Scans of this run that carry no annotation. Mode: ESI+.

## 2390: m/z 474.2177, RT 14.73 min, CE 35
strong (>30%): 342.9309 324.9560 162.9282
medium (5-30%): 288.8607 180.9071 144.9587
weak (<5%): 456.1857 270.7300

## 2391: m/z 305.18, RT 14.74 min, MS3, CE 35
strong (>30%): 245.1649
weak (<5%): 287.1089 275.0252

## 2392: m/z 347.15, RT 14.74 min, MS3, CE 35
strong (>30%): 317.2621 316.6179 203.1189 185.0244
medium (5-30%): 329.3158 300.8068 259.0980 231.0040

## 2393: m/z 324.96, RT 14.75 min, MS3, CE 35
strong (>30%): 162.7366 144.3851
medium (5-30%): 127.0516

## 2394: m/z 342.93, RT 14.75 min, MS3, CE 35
strong (>30%): 324.8972

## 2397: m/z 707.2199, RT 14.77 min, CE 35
strong (>30%): 366.2112 365.2335

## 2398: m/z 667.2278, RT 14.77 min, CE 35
strong (>30%): 648.8644
medium (5-30%): 664.0168 568.9548 486.8115 343.1601 325.0677

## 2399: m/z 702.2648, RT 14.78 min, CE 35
strong (>30%): 531.7352

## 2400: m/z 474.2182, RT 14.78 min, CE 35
strong (>30%): 342.9188 324.9144 162.8278
medium (5-30%): 144.9984
weak (<5%): 456.1763 288.7423

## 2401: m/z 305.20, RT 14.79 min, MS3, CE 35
strong (>30%): 245.0558
weak (<5%): 275.1828 185.1574

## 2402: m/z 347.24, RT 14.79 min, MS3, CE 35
strong (>30%): 328.8572 317.3416 203.1766
medium (5-30%): 319.2418 256.8880 185.2222

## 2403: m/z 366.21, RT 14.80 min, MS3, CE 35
strong (>30%): 306.1233
medium (5-30%): 348.3904 288.2962 186.2711

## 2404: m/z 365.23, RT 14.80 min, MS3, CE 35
strong (>30%): 348.2450 347.1308 306.1535 305.2413
medium (5-30%): 335.1042 245.9706 245.1540 203.0918
weak (<5%): 287.1459 161.2668

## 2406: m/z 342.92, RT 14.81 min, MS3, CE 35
strong (>30%): 163.1122

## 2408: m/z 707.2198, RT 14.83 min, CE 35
strong (>30%): 366.2193 365.2285

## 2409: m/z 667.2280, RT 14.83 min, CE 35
strong (>30%): 649.3176 487.2866 486.5732 366.1168
medium (5-30%): 343.2633

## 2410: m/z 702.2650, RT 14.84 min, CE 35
strong (>30%): 665.1177 583.4506

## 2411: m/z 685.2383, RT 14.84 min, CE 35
strong (>30%): 651.4179 589.1752 544.4775 507.1092
medium (5-30%): 345.3663

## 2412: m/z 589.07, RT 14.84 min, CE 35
strong (>30%): 396.9506 336.8193 277.0450
medium (5-30%): 571.0346 427.0972 348.9673 330.9816
weak (<5%): 529.1349 318.9724

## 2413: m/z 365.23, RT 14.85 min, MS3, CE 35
strong (>30%): 347.1914 306.2316 305.1967 203.1682
medium (5-30%): 348.2216 245.1998 185.0729
weak (<5%): 185.8035

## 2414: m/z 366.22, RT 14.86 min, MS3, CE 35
strong (>30%): 348.2419 306.1718
medium (5-30%): 330.2238 305.0998

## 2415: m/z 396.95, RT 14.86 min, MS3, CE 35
strong (>30%): 336.9221 330.9811 318.9608 276.9805
medium (5-30%): 379.2456 348.9221 336.2929 288.7937 270.7911 228.9731

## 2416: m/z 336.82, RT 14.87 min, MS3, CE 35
strong (>30%): 277.0258

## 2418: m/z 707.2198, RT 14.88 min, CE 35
strong (>30%): 366.2090 365.1924

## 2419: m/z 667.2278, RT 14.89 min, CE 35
strong (>30%): 649.0681 623.2120 505.3831 487.0904 324.8571

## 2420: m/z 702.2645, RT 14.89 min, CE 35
strong (>30%): 643.0952

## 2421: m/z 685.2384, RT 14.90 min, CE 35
strong (>30%): 588.9553
medium (5-30%): 668.6013 650.9019 627.0737 611.0510 567.2186 495.0071 479.1175 475.8115 345.1967 342.9488
weak (<5%): 506.9792

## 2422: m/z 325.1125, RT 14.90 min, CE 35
strong (>30%): 269.2709 268.1790
weak (<5%): 212.1461 162.9445

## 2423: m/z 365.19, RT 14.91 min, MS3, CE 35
strong (>30%): 348.2280 347.2277 306.2713 305.2352 203.1095
medium (5-30%): 335.1697 268.1078 244.8734
weak (<5%): 184.7258

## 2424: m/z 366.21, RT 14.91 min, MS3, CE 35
strong (>30%): 348.2261 306.1140
medium (5-30%): 246.3335 203.1212
weak (<5%): 336.1036

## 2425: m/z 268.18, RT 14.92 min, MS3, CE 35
strong (>30%): 212.1558
medium (5-30%): 252.1879

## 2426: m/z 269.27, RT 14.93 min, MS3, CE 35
strong (>30%): 213.1933
medium (5-30%): 253.2811 251.9895 212.1172

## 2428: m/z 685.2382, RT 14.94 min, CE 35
strong (>30%): 666.9905 486.7005 342.9888 324.9340
medium (5-30%): 648.9307 504.9365 301.7673 278.6919

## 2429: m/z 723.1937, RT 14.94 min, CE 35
strong (>30%): 381.2521
medium (5-30%): 625.1974
weak (<5%): 531.4877

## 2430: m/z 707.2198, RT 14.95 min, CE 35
strong (>30%): 365.1845

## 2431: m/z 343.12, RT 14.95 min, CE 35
strong (>30%): 324.9283
medium (5-30%): 324.2589 306.3344 162.9401

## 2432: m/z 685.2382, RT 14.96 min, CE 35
strong (>30%): 668.6475 588.7324 495.2202

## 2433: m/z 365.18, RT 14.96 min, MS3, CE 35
strong (>30%): 347.1993 305.2062
medium (5-30%): 245.1787 203.0049

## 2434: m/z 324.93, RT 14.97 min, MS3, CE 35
strong (>30%): 162.8642
medium (5-30%): 307.1180 287.6216 236.7866

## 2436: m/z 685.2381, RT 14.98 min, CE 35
strong (>30%): 666.8951 649.0635 505.0545 343.1785
medium (5-30%): 651.6149 486.9050 324.8477 271.1823

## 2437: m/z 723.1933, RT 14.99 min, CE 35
strong (>30%): 381.1312
medium (5-30%): 552.1771 522.2363
weak (<5%): 626.8501

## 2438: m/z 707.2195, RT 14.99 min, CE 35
strong (>30%): 365.1528

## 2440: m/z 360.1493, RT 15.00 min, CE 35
strong (>30%): 342.9225
medium (5-30%): 324.8381

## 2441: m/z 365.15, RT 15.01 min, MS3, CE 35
strong (>30%): 347.2275 305.1503
medium (5-30%): 203.0589

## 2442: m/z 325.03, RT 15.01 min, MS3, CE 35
strong (>30%): 307.1732 270.9160 162.6149

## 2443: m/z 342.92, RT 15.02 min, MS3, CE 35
strong (>30%): 325.4011 324.7758
medium (5-30%): 314.4345

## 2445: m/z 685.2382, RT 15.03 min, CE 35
strong (>30%): 666.6718 342.9609
medium (5-30%): 667.3109 504.9387 486.9794 341.1976
weak (<5%): 648.9478

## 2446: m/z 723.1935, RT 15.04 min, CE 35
strong (>30%): 381.2003
medium (5-30%): 624.2108 522.2415 365.3757
weak (<5%): 330.9012

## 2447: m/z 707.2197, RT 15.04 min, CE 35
strong (>30%): 365.1838

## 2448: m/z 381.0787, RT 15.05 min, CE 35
strong (>30%): 363.2647 335.0865 242.9627

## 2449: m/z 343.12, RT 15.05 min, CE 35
strong (>30%): 324.8448
medium (5-30%): 162.9406
weak (<5%): 271.0243 180.8074

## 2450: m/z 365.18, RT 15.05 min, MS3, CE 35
strong (>30%): 347.2071 305.1858
medium (5-30%): 245.2091 203.0849 185.0036

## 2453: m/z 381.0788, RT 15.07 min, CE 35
strong (>30%): 363.1152
medium (5-30%): 339.9932 321.3889 317.2314

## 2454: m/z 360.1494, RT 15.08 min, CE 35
strong (>30%): 342.8963
medium (5-30%): 324.8246

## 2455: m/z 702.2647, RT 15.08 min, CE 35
strong (>30%): 685.0786 671.0989 498.6541 459.8964

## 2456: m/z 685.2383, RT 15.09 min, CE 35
strong (>30%): 667.9492
medium (5-30%): 650.0665 504.9631 493.8818 465.5533 430.1974 343.9440 342.6508
weak (<5%): 434.9749 404.0189 358.8461 326.2509

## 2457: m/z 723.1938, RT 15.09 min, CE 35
strong (>30%): 523.3474 381.3478
medium (5-30%): 512.1487

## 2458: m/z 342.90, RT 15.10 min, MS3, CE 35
strong (>30%): 325.0276
medium (5-30%): 306.2786 126.9835 121.5721

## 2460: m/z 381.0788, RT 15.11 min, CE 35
strong (>30%): 363.0482 337.2392 267.6174

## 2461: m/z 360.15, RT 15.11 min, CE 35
strong (>30%): 342.9212
medium (5-30%): 324.9702

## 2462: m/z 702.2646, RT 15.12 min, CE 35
strong (>30%): 665.9536
medium (5-30%): 481.0392

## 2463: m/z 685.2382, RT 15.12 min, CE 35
strong (>30%): 506.0622 342.3915 324.9866
medium (5-30%): 649.8441 272.2146

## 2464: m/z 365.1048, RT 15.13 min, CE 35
strong (>30%): 347.1961 305.1484
medium (5-30%): 203.1044
weak (<5%): 245.1275

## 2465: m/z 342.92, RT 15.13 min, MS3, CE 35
strong (>30%): 325.0435
medium (5-30%): 180.8664 163.0740

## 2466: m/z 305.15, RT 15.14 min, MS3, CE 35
strong (>30%): 245.0777
weak (<5%): 275.0994 185.0869

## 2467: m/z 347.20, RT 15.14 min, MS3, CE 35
strong (>30%): 317.1647 203.0415 185.1308
medium (5-30%): 319.1159 311.3726 259.2571

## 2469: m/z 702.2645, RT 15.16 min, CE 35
strong (>30%): 684.4702 539.0590
medium (5-30%): 498.9695

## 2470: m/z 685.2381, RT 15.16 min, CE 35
strong (>30%): 649.8973 493.9824 487.8356 325.9975 280.2585

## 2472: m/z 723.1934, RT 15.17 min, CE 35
strong (>30%): 693.9470 382.1807 381.1273
medium (5-30%): 675.0668 625.7158 553.0047 506.2058 353.3503

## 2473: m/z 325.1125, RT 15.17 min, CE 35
strong (>30%): 269.1677 268.1127
medium (5-30%): 162.8467
weak (<5%): 288.7299

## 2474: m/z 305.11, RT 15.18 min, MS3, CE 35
strong (>30%): 245.1479
medium (5-30%): 275.2066
weak (<5%): 287.0251

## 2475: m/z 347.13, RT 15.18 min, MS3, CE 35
strong (>30%): 317.1230 203.1052 193.3975 185.0121
medium (5-30%): 329.1244 303.2224 300.6657 287.1248

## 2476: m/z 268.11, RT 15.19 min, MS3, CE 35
strong (>30%): 212.0986
medium (5-30%): 252.1784

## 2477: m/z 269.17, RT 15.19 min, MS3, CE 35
strong (>30%): 213.1479
medium (5-30%): 212.0806
weak (<5%): 253.2560

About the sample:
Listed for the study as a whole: food metagenome, blank sample
Mass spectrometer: LTQ-FT (Thermo Fisher Scientific)
Sample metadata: food: Liquid milk; organism: food metagenome
Dataset: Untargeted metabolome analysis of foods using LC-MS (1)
